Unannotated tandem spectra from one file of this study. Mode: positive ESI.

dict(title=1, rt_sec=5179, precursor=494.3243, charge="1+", MZ=[57.071, 253.042, 309.105, 365.168, 366.170, 421.230, 477.291], int=[5, 10, 23, 100, 7, 34, 9])

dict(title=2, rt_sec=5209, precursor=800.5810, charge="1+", MZ=[184.073, 782.569, 783.571, 800.575], int=[86, 100, 17, 5])

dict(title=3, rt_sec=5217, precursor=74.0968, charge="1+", MZ=[42.033, 44.050, 46.066, 56.935, 74.097], int=[4, 30, 100, 7, 27])

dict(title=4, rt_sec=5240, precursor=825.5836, MZ=[184.073, 185.076, 807.571, 808.582, 825.581], int=[100, 9, 96, 33, 13])

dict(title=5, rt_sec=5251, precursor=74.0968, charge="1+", MZ=[44.051, 46.066, 56.935, 74.097], int=[34, 100, 4, 17])

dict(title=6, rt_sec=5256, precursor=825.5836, MZ=[86.096, 184.073, 185.077, 766.506, 807.572, 808.581, 825.581], int=[5, 100, 11, 7, 92, 38, 42])

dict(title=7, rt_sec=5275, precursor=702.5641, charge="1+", MZ=[184.074, 185.077, 702.562], int=[100, 15, 13])

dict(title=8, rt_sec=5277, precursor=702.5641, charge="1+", MZ=[184.074, 185.077, 702.562], int=[100, 14, 13])

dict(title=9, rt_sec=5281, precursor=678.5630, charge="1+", MZ=[184.073, 185.076, 678.560], int=[100, 20, 14])

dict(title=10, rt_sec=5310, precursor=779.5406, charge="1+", MZ=[184.073, 185.077, 779.540], int=[100, 14, 74])

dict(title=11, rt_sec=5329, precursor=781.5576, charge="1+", MZ=[184.073, 185.077, 781.557], int=[100, 14, 74])

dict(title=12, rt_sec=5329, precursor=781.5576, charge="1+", MZ=[184.073, 185.076, 781.557], int=[100, 15, 72])

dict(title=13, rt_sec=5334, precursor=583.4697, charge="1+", MZ=[73.065, 93.070, 233.170, 247.053, 371.266, 409.277, 419.388, 519.219, 519.509, 583.466], int=[9, 5, 7, 5, 5, 4, 3, 4, 8, 100])

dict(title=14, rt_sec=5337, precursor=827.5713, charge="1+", MZ=[104.107, 184.073, 305.985, 356.175, 643.668, 769.452, 809.587, 810.607, 811.767, 819.595], int=[8, 100, 27, 7, 16, 17, 82, 17, 13, 7])

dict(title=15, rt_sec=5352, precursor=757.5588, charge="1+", MZ=[184.074, 185.077, 757.557], int=[100, 14, 72])

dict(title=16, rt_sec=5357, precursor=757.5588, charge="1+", MZ=[184.073, 185.077, 757.557], int=[100, 15, 67])

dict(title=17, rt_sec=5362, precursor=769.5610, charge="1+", MZ=[184.073, 185.077, 769.556], int=[100, 14, 66])

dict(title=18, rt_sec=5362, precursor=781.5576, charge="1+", MZ=[184.074, 185.077, 781.557], int=[100, 16, 79])

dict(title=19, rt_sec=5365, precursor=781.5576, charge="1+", MZ=[184.073, 185.077, 781.556], int=[100, 14, 60])

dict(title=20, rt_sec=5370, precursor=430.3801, MZ=[57.070, 164.083, 165.091, 166.095, 205.123, 430.380], int=[3, 25, 68, 6, 8, 100])

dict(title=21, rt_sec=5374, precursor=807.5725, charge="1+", MZ=[184.073, 185.076, 807.571], int=[100, 14, 81])

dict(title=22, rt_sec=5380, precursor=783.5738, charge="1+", MZ=[184.074, 185.076, 783.573], int=[100, 14, 82])

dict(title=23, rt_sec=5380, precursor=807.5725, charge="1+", MZ=[184.073, 185.076, 807.572], int=[100, 14, 72])

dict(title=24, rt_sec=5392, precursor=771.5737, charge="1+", MZ=[86.096, 184.073, 185.077, 771.572], int=[5, 100, 15, 62])

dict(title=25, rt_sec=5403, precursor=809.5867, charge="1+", MZ=[98.983, 184.071, 185.077, 809.585], int=[8, 65, 24, 100])

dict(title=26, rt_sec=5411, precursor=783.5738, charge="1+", MZ=[184.073, 185.077, 783.572], int=[100, 15, 68])

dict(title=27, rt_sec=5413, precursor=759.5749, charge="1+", MZ=[184.074, 185.077, 759.573], int=[100, 14, 71])

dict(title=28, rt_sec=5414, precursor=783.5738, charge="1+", MZ=[184.073, 185.076, 783.572], int=[100, 15, 71])

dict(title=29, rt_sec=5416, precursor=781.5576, MZ=[146.982, 184.073, 598.488, 722.480, 781.554], int=[4, 100, 5, 9, 50])

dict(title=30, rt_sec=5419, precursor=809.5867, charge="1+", MZ=[184.073, 185.076, 809.589], int=[100, 12, 88])

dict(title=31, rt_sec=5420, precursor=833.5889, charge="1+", MZ=[184.073, 185.076, 833.587], int=[100, 13, 83])

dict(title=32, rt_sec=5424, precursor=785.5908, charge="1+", MZ=[184.074, 185.077, 785.589], int=[100, 13, 81])

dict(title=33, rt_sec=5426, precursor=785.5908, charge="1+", MZ=[184.074, 185.077, 785.589], int=[100, 13, 82])

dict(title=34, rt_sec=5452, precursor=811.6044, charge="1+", MZ=[184.074, 185.077, 811.605], int=[100, 14, 94])

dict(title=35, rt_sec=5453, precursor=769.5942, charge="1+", MZ=[184.074, 185.077, 769.594], int=[100, 13, 70])

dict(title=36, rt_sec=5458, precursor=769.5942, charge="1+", MZ=[184.073, 185.076, 769.590], int=[100, 17, 70])

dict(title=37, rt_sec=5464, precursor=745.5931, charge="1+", MZ=[184.073, 185.077, 603.534, 604.538, 605.542, 745.594], int=[100, 12, 5, 64, 5, 38])

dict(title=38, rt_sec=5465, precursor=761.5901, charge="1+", MZ=[184.074, 185.077, 761.589], int=[100, 13, 71])

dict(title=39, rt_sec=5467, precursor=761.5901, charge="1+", MZ=[184.074, 185.077, 761.589], int=[100, 14, 72])

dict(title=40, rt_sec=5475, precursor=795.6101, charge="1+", MZ=[184.073, 185.076, 795.609], int=[100, 14, 74])

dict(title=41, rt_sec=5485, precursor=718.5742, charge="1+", MZ=[184.072, 184.211, 718.566], int=[100, 9, 26])

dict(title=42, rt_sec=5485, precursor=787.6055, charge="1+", MZ=[184.074, 185.077, 787.604], int=[100, 13, 84])

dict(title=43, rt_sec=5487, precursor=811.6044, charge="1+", MZ=[184.073, 185.076, 811.603], int=[100, 14, 76])

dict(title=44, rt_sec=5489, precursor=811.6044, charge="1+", MZ=[184.073, 185.076, 811.602], int=[100, 14, 75])

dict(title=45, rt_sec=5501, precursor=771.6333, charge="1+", MZ=[184.073, 630.553, 771.633], int=[100, 12, 18])

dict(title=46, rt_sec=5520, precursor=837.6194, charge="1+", MZ=[184.073, 185.077, 837.619], int=[95, 12, 100])

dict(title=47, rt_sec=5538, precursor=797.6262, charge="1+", MZ=[184.073, 185.077, 797.624], int=[100, 12, 73])

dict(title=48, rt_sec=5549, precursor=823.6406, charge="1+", MZ=[184.073, 185.077, 823.640], int=[100, 13, 97])

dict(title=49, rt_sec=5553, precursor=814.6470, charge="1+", MZ=[184.073, 185.077, 186.078], int=[100, 8, 5])

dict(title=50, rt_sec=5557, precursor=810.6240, MZ=[184.073], int=[100])

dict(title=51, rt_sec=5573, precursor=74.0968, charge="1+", MZ=[42.034, 44.050, 45.058, 46.066, 74.096], int=[6, 29, 5, 100, 20])

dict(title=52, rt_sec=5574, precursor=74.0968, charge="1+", MZ=[44.050, 45.058, 46.066, 74.097], int=[31, 8, 100, 10])

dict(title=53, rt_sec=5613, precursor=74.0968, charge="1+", MZ=[44.050, 46.066, 74.097], int=[32, 100, 11])

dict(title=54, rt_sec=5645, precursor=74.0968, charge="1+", MZ=[44.050, 46.066, 74.097], int=[37, 100, 20])

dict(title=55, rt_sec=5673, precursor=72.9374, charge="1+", MZ=[43.018, 44.050, 45.034, 55.935, 72.937], int=[7, 24, 4, 62, 100])

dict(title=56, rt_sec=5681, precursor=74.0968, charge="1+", MZ=[44.050, 45.058, 46.065, 74.097], int=[27, 5, 100, 21])

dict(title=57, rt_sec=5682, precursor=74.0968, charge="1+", MZ=[44.050, 45.057, 46.066, 74.097], int=[32, 6, 100, 24])

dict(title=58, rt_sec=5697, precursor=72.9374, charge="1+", MZ=[44.050, 44.998, 45.033, 55.934, 72.937], int=[16, 5, 9, 78, 100])

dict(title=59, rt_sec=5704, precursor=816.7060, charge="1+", MZ=[184.073, 185.077, 816.704], int=[100, 12, 38])

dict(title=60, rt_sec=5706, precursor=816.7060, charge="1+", MZ=[184.074, 185.077, 816.704], int=[100, 12, 38])

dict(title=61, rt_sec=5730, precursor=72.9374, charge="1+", MZ=[41.040, 43.018, 44.050, 45.034, 55.054, 55.935, 71.069, 72.937], int=[4, 4, 11, 14, 4, 73, 3, 100])

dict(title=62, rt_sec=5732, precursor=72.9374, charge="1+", MZ=[44.049, 45.034, 55.935, 57.057, 72.937], int=[9, 12, 59, 3, 100])

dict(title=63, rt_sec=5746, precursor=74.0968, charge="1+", MZ=[44.050, 45.058, 46.066, 74.096], int=[28, 5, 100, 12])

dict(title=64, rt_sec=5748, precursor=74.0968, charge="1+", MZ=[44.050, 45.058, 46.066, 74.097], int=[28, 8, 100, 16])

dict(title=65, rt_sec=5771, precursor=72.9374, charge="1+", MZ=[43.019, 43.034, 43.054, 44.014, 44.050, 45.034, 45.053, 55.935, 72.937], int=[7, 3, 3, 3, 4, 17, 6, 58, 100])

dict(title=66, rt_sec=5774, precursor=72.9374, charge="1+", MZ=[43.018, 43.054, 44.050, 45.034, 55.934, 72.937], int=[6, 3, 10, 11, 71, 100])

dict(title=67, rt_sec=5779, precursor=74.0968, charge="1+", MZ=[44.050, 46.066, 74.097], int=[25, 100, 24])

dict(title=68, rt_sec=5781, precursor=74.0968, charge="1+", MZ=[44.050, 46.066, 74.097], int=[29, 100, 16])

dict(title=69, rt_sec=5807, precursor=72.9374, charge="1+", MZ=[41.039, 45.035, 45.053, 55.935, 58.041, 72.937], int=[18, 8, 4, 79, 8, 100])

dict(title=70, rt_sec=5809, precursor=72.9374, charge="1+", MZ=[41.039, 44.050, 44.997, 45.034, 45.047, 55.935, 72.937], int=[7, 6, 4, 18, 4, 73, 100])

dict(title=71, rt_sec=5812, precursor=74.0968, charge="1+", MZ=[44.050, 45.058, 46.066, 74.097], int=[33, 4, 100, 21])

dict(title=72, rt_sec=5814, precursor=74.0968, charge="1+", MZ=[44.050, 45.058, 46.066, 74.097], int=[33, 10, 100, 24])

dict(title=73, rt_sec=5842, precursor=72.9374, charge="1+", MZ=[43.017, 45.034, 55.935, 72.937], int=[4, 25, 84, 100])

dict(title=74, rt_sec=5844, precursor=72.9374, MZ=[43.016, 44.050, 45.034, 55.935, 72.937], int=[9, 17, 35, 94, 100])

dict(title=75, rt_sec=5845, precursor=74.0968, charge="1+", MZ=[44.050, 46.066, 74.097], int=[33, 100, 20])

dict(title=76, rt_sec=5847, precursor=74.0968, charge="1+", MZ=[44.050, 45.058, 46.065, 74.096], int=[28, 6, 100, 15])

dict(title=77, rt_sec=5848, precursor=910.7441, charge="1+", MZ=[259.205, 261.223, 573.483, 575.503, 593.454, 595.471, 599.501, 600.503, 875.710, 876.713], int=[15, 8, 14, 7, 7, 12, 15, 7, 100, 24])

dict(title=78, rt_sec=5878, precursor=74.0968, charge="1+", MZ=[44.050, 45.057, 46.066, 74.096], int=[37, 6, 100, 20])

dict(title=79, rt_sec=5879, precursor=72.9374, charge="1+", MZ=[45.034, 55.935, 72.937], int=[12, 67, 100])

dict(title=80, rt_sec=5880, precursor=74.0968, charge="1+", MZ=[44.050, 45.058, 46.066, 74.097], int=[24, 5, 100, 21])

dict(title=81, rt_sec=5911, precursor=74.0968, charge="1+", MZ=[44.050, 46.066, 74.097], int=[22, 100, 20])

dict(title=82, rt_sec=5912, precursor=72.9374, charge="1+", MZ=[42.033, 44.047, 45.034, 55.935, 72.937], int=[5, 6, 31, 100, 79])

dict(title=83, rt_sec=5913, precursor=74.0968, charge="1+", MZ=[44.050, 46.066, 74.097], int=[38, 100, 23])

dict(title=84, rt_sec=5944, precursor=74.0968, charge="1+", MZ=[44.050, 45.058, 46.066, 74.097], int=[34, 8, 100, 18])

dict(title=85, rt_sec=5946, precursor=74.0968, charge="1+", MZ=[44.050, 45.058, 46.066, 74.097], int=[30, 8, 100, 16])

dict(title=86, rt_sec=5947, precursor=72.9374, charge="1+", MZ=[44.049, 45.034, 55.935, 56.964, 72.937], int=[5, 12, 86, 4, 100])

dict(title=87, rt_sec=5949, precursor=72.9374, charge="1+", MZ=[41.039, 44.050, 45.034, 45.053, 55.055, 55.934, 72.937], int=[11, 8, 6, 4, 8, 96, 100])

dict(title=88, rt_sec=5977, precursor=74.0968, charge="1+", MZ=[44.050, 45.058, 46.066, 74.097], int=[42, 6, 100, 32])

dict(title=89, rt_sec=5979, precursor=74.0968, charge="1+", MZ=[44.050, 46.066, 74.097], int=[37, 100, 25])

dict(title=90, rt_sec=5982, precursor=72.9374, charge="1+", MZ=[45.013, 45.034, 45.053, 55.935, 72.937], int=[5, 16, 7, 100, 88])

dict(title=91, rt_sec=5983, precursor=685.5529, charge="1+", MZ=[73.047, 299.194, 317.209, 318.208, 369.351, 381.312, 411.345, 412.350, 430.087, 685.551], int=[1, 1, 12, 1, 1, 1, 2, 2, 1, 100])

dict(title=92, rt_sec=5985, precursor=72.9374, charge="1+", MZ=[41.038, 43.018, 43.055, 44.050, 45.034, 55.055, 55.935, 72.937], int=[7, 3, 8, 4, 14, 6, 85, 100])

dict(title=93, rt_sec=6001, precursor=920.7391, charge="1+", MZ=[67.054, 74.096, 184.071, 314.273, 315.011, 638.479, 640.493, 920.738], int=[1, 1, 1, 1, 1, 2, 1, 100])

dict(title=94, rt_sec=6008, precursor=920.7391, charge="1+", MZ=[55.054, 81.070, 109.102, 319.225, 596.180, 623.500, 640.502, 889.325, 917.924, 920.738], int=[1, 1, 1, 1, 1, 1, 1, 1, 1, 100])

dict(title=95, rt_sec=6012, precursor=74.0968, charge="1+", MZ=[44.050, 45.058, 46.066, 74.096], int=[37, 5, 100, 16])

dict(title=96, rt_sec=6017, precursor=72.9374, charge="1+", MZ=[44.050, 45.034, 55.935, 72.937], int=[10, 15, 90, 100])

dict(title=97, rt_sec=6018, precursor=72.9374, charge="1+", MZ=[43.018, 43.034, 44.013, 44.049, 45.034, 55.935, 72.937], int=[4, 3, 3, 5, 20, 76, 100])

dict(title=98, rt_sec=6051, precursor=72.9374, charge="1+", MZ=[41.038, 43.019, 44.049, 45.034, 46.066, 55.935, 72.937], int=[5, 9, 11, 20, 7, 100, 100])

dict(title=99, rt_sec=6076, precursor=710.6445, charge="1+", MZ=[46.066, 343.225, 369.351], int=[100, 6, 18])

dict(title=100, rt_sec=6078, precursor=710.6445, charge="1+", MZ=[46.066, 369.351], int=[100, 15])

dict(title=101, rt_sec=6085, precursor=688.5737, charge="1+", MZ=[43.054, 135.117, 161.131, 301.216, 303.231, 319.224, 320.226, 369.352, 370.354, 688.571], int=[1, 1, 1, 1, 1, 5, 4, 15, 2, 100])

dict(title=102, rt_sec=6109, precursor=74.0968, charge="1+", MZ=[44.050, 45.057, 46.065, 74.097], int=[26, 5, 100, 14])

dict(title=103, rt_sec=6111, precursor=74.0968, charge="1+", MZ=[44.050, 45.058, 46.066, 74.096], int=[32, 5, 100, 15])

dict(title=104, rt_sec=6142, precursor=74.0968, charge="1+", MZ=[44.050, 45.058, 46.065, 74.097], int=[34, 5, 100, 21])

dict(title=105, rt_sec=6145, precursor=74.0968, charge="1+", MZ=[44.050, 46.065, 74.097], int=[41, 100, 24])

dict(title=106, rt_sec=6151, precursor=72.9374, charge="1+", MZ=[43.018, 45.034, 55.935, 72.937], int=[13, 20, 100, 94])

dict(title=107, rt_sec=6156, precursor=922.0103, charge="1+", MZ=[46.066, 95.085, 187.136, 627.527, 677.972, 922.010], int=[2, 1, 1, 1, 1, 100])

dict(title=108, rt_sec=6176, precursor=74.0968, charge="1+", MZ=[44.050, 45.058, 46.066, 56.935, 74.096], int=[27, 6, 100, 4, 20])

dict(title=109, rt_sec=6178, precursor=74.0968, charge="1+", MZ=[44.050, 45.058, 46.066, 74.097], int=[20, 4, 100, 18])

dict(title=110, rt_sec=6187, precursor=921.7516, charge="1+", MZ=[74.097, 639.495, 921.750], int=[1, 1, 100])

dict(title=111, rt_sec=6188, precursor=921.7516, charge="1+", MZ=[319.223, 341.301, 465.252, 639.497, 921.750], int=[1, 1, 1, 1, 100])

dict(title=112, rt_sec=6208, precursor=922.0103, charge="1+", MZ=[165.163, 319.225, 625.514, 639.494, 922.009], int=[1, 1, 1, 1, 100])

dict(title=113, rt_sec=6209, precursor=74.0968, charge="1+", MZ=[44.050, 45.058, 46.065, 74.097], int=[31, 6, 100, 27])

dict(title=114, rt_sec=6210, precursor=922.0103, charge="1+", MZ=[123.117, 639.494, 789.978, 922.009], int=[1, 1, 1, 100])

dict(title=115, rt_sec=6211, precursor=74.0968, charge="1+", MZ=[44.050, 45.058, 46.066, 74.097], int=[33, 5, 100, 23])

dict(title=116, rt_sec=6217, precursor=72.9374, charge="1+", MZ=[44.050, 45.034, 55.935, 72.937], int=[8, 13, 100, 98])

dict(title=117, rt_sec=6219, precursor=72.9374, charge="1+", MZ=[41.039, 43.019, 44.049, 45.034, 55.935, 72.937], int=[6, 5, 6, 12, 76, 100])

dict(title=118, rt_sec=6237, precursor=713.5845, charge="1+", MZ=[45.035, 46.065, 165.160, 204.081, 327.229, 345.240, 411.350, 412.352, 580.538, 713.583], int=[2, 2, 1, 2, 1, 13, 1, 1, 1, 100])

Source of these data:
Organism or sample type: Homo sapiens
Mass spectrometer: 6545 Q-TOF LC/MS
Study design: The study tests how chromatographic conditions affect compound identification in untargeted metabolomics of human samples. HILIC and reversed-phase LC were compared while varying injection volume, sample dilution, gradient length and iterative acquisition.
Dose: 20 uL injection
Data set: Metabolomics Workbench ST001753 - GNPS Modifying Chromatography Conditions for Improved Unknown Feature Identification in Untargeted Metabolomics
